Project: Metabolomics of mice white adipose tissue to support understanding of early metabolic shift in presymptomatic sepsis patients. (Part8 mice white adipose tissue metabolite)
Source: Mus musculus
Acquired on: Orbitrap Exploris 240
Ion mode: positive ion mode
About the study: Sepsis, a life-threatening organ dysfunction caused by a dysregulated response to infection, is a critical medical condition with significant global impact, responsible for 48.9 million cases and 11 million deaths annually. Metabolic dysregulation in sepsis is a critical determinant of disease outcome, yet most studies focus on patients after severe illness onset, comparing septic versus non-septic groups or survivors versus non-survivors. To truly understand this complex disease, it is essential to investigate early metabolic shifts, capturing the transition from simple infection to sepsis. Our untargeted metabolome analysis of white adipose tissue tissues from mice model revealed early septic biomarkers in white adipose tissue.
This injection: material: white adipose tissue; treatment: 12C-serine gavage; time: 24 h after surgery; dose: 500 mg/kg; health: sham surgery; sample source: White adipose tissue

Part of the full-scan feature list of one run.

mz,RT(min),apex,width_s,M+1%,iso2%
422.803,14.14,6.9e4,7,-,-
319.284,14.14,6.8e4,7,-,-
114.055,14.14,6.7e4,28,-,-
448.350,14.14,6.3e4,12,-,-
218.212,14.14,5.8e4,9,-,-
670.233,14.15,2.2e5,47,-,-
551.345,14.15,6.3e4,4,-,-
320.920,14.15,5.3e4,12,-,-
196.126,14.16,6.0e4,7,-,-
177.112,14.16,5.7e4,7,-,-
579.362,14.17,8.1e4,18,-,-
347.125,14.17,8.0e4,6,-,-
601.374,14.17,7.7e4,7,-,-
470.812,14.17,6.1e4,20,-,-
150.112,14.19,7.5e4,8,-,-
469.329,14.19,7.2e4,7,-,-
141.001,14.19,6.8e4,15,-,-
571.429,14.19,6.5e4,5,-,-
337.272,14.20,8.8e4,43,-,-
193.159,14.20,7.2e4,26,-,-
415.211,14.20,7.2e4,55,-,-
701.410,14.20,7.0e4,23,-,-
489.315,14.20,5.8e4,4,-,-
73.969,14.20,5.7e4,5,-,-
309.227,14.20,5.3e4,13,-,-
524.416,14.21,9.0e4,7,-,-
719.703,14.21,7.6e4,14,-,-
455.288,14.21,5.7e4,9,-,-
784.586,14.22,9.5e4,5,-,-
246.178,14.22,7.1e4,23,-,-
185.154,14.22,6.4e4,13,-,-
394.352,14.23,8.5e4,20,-,-
257.247,14.23,6.8e4,48,-,-
172.170,14.24,8.0e4,27,-,-
595.372,14.24,7.1e4,12,-,-
287.269,14.24,6.8e4,25,-,-
215.126,14.25,6.6e4,15,-,-
454.767,14.25,6.0e4,9,-,-
156.102,14.25,5.7e4,3,-,-
554.410,14.26,9.5e4,26,-,-
467.301,14.26,7.0e4,7,-,-
440.268,14.26,6.5e4,11,-,-
279.231,14.26,6.4e4,7,-,-
253.946,14.26,5.3e4,5,-,-
555.354,14.27,7.6e4,6,-,-
199.133,14.27,6.9e4,17,-,-
168.102,14.27,6.4e4,57,-,-
129.048,14.27,6.2e4,38,-,-
207.138,14.27,5.6e4,6,-,-
181.987,14.28,7.9e4,17,-,-
365.303,14.28,6.4e4,16,-,-
556.442,14.28,6.4e4,9,-,-
684.296,14.28,5.7e4,5,-,-
271.190,14.29,5.7e4,5,-,-
383.352,14.29,5.4e4,5,-,-
355.287,14.29,5.3e4,7,-,-
325.199,14.31,8.7e4,226,-,-
469.329,14.31,7.9e4,15,-,-
315.134,14.31,7.7e4,36,-,-
313.177,14.31,5.9e4,9,-,-
135.102,14.32,6.9e4,36,-,-
439.379,14.32,6.7e4,18,-,-
653.407,14.32,6.7e4,12,-,-
332.289,14.32,6.4e4,21,-,-
114.066,14.32,6.1e4,9,-,-
684.203,14.32,5.9e4,4,-,-
447.283,14.32,5.3e4,8,-,-
587.868,14.33,8.2e4,37,-,-
196.126,14.33,6.8e4,44,-,-
549.455,14.33,6.2e4,15,-,-
103.075,14.34,8.1e4,45,-,-
131.070,14.34,7.9e4,19,-,-
187.133,14.34,7.3e4,20,-,-
521.829,14.34,7.1e4,5,-,-
804.489,14.34,6.9e4,11,-,-
518.812,14.34,6.2e4,17,-,-
457.329,14.35,8.1e4,5,-,-
200.165,14.35,7.0e4,16,-,-
511.327,14.35,6.2e4,7,-,-
417.337,14.35,6.2e4,7,-,-
125.032,14.35,5.9e4,7,-,-
595.371,14.36,8.1e4,7,-,-
244.227,14.36,7.4e4,49,-,-
184.133,14.36,7.3e4,9,-,-
192.008,14.36,7.1e4,7,-,-
202.144,14.36,6.7e4,21,-,-
614.484,14.36,5.8e4,10,-,-
297.242,14.36,5.4e4,10,-,-
639.398,14.36,5.3e4,4,-,-
209.190,14.37,1.0e5,56,-,-
350.326,14.37,7.1e4,17,-,-
155.047,14.37,5.7e4,8,-,-
319.284,14.37,5.5e4,9,-,-
440.267,14.38,6.6e4,5,-,-
446.801,14.38,6.5e4,7,-,-
716.436,14.38,6.3e4,15,-,-
448.350,14.38,5.8e4,5,-,-
187.096,14.39,8.2e4,99,-,-
422.311,14.39,6.2e4,3,-,-
184.144,14.39,6.1e4,3,-,-
700.260,14.39,6.1e4,15,-,-
150.112,14.39,5.8e4,14,-,-
633.280,14.39,5.8e4,7,-,-
269.174,14.39,5.2e4,7,-,-
371.226,14.40,9.6e4,18,-,-
407.186,14.40,7.7e4,12,-,-
117.018,14.40,7.5e4,5,-,-
285.206,14.40,7.3e4,10,-,-
609.882,14.40,7.0e4,9,-,-
343.296,14.40,6.6e4,17,-,-
225.110,14.40,6.2e4,5,-,-
215.164,14.40,6.0e4,3,-,-
215.070,14.40,5.4e4,4,-,-
256.300,14.40,5.4e4,5,-,-
229.143,14.42,9.5e4,20,-,-
848.516,14.42,8.8e4,7,-,-
133.960,14.42,6.5e4,7,-,-
691.350,14.42,6.1e4,26,-,-
579.361,14.43,9.6e4,24,-,-
119.086,14.43,7.1e4,21,-,-
93.070,14.43,6.9e4,13,-,-
341.268,14.44,8.5e4,8,-,-
439.379,14.44,7.5e4,22,-,-
253.946,14.44,6.5e4,9,-,-
475.173,14.44,6.4e4,10,-,-
380.337,14.44,6.3e4,20,-,-
282.204,14.44,6.1e4,12,-,-
363.251,14.44,6.0e4,3,-,-
89.964,14.44,5.3e4,17,-,-
719.703,14.45,6.9e4,18,-,-
114.066,14.45,6.5e4,7,-,-
566.570,14.46,5.8e4,28,-,-
166.985,14.46,5.3e4,7,-,-
96.044,14.46,5.2e4,5,-,-
553.116,14.47,7.8e4,12,-,-
185.154,14.47,7.6e4,12,-,-
543.842,14.47,7.6e4,7,-,-
213.185,14.47,7.3e4,82,-,-
320.921,14.47,7.2e4,5,-,-
467.301,14.47,6.2e4,8,-,-
315.253,14.47,5.3e4,4,-,-
356.280,14.48,1.6e5,8,-,-
369.384,14.48,7.0e4,23,-,-
496.421,14.48,6.5e4,11,-,-
193.159,14.48,6.3e4,11,-,-
506.191,14.48,6.1e4,8,-,-
355.287,14.48,6.0e4,9,-,-
152.969,14.48,5.8e4,5,-,-
491.309,14.49,1.0e5,30,-,-
265.180,14.49,7.2e4,13,-,-
175.036,14.49,6.3e4,12,-,-
104.071,14.49,5.6e4,15,-,-
141.001,14.49,5.5e4,10,-,-
87.085,14.50,1.3e5,17,-,-
158.962,14.50,7.9e4,22,-,-
233.175,14.50,6.6e4,19,-,-
207.174,14.52,6.7e4,51,-,-
125.032,14.52,6.7e4,7,-,-
304.905,14.52,5.9e4,11,-,-
682.598,14.53,7.8e4,23,-,-
477.803,14.53,7.5e4,7,-,-
591.496,14.53,6.9e4,12,-,-
154.123,14.53,6.8e4,53,-,-
631.894,14.53,6.7e4,4,-,-
319.284,14.53,6.7e4,18,-,-
518.812,14.53,6.6e4,11,-,-
350.327,14.53,5.9e4,9,-,-
659.482,14.53,5.6e4,5,-,-
121.954,14.53,5.3e4,9,-,-
848.517,14.54,6.7e4,4,-,-
331.889,14.54,6.4e4,20,-,-
313.178,14.54,5.9e4,11,-,-
684.203,14.55,7.7e4,27,-,-
237.221,14.55,6.6e4,10,-,-
335.279,14.55,6.1e4,5,-,-
197.117,14.56,7.3e4,57,-,-
85.101,14.56,6.9e4,28,-,-
528.768,14.56,6.3e4,5,-,-
287.269,14.56,5.7e4,5,-,-
225.185,14.57,7.2e4,16,-,-
225.111,14.57,6.6e4,3,-,-
573.358,14.57,6.5e4,5,-,-
129.048,14.57,6.4e4,11,-,-
211.094,14.57,6.2e4,6,-,-
133.959,14.57,5.9e4,14,-,-
328.012,14.57,5.8e4,6,-,-
148.973,14.57,5.5e4,7,-,-
551.345,14.58,7.9e4,26,-,-
521.829,14.58,7.0e4,7,-,-
155.118,14.58,5.6e4,8,-,-
700.261,14.59,7.6e4,6,-,-
533.341,14.59,7.5e4,9,-,-
452.394,14.59,6.4e4,5,-,-
423.275,14.60,7.2e4,9,-,-
75.100,14.60,5.3e4,7,-,-
268.227,14.61,7.3e4,9,-,-
135.102,14.61,7.0e4,22,-,-
142.123,14.61,6.9e4,18,-,-
230.890,14.61,6.3e4,16,-,-
303.289,14.61,5.3e4,6,-,-
